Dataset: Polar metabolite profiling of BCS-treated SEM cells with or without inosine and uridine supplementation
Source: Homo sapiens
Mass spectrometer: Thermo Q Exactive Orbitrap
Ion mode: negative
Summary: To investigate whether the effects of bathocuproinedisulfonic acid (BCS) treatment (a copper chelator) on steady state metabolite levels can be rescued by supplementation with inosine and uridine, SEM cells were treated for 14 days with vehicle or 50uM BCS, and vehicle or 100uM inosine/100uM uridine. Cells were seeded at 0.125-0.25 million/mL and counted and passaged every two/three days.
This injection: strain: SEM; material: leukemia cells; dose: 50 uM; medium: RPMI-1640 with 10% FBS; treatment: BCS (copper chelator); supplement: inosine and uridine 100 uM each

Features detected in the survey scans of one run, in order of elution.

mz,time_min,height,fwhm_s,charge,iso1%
297.153,6.95,3.7e5,45,-,-
110.026,6.95,3.7e5,87,-,-
157.124,6.95,3.5e5,73,-,-
211.002,6.95,2.6e5,13,-,-
379.088,6.95,2.2e5,60,-,-
185.970,6.95,2.0e5,17,-,-
335.206,6.95,2.0e5,7,-,-
101.004,6.95,1.9e5,13,-,-
184.980,6.95,1.8e5,91,-,-
395.044,6.95,1.6e5,39,-,-
295.012,6.95,1.6e5,10,-,-
318.986,6.95,1.5e5,12,-,-
299.062,6.97,9.7e5,10,-,-
291.053,6.97,8.7e5,29,-,-
459.045,6.97,4.8e5,8,-,-
418.995,6.97,4.5e5,15,-,-
446.990,6.97,4.5e5,19,-,-
394.008,6.97,3.3e5,16,-,-
370.016,6.97,3.2e5,10,-,-
85.010,6.97,2.8e5,17,-,-
85.008,6.97,2.0e5,17,-,-
293.069,6.97,1.7e5,25,-,-
273.073,6.97,1.4e5,20,-,-
127.022,6.97,1.3e5,28,-,-
487.039,6.99,8.9e5,12,-,-
515.034,6.99,7.0e5,13,-,-
325.058,6.99,4.1e5,12,-,-
365.013,6.99,2.1e5,20,-,-
317.994,6.99,1.9e5,16,-,-
247.063,6.99,1.6e5,24,-,-
485.029,6.99,1.6e5,8,-,-
351.055,6.99,1.4e5,6,-,-
88.012,6.99,1.1e5,9,-,-
163.032,7.01,1.4e6,19,-,-
135.035,7.01,1.2e6,19,-,-
307.066,7.01,5.9e5,23,-,-
373.062,7.01,4.0e5,20,-,-
135.022,7.01,2.9e5,15,-,-
163.013,7.01,2.5e5,20,-,-
185.008,7.01,2.5e5,19,-,-
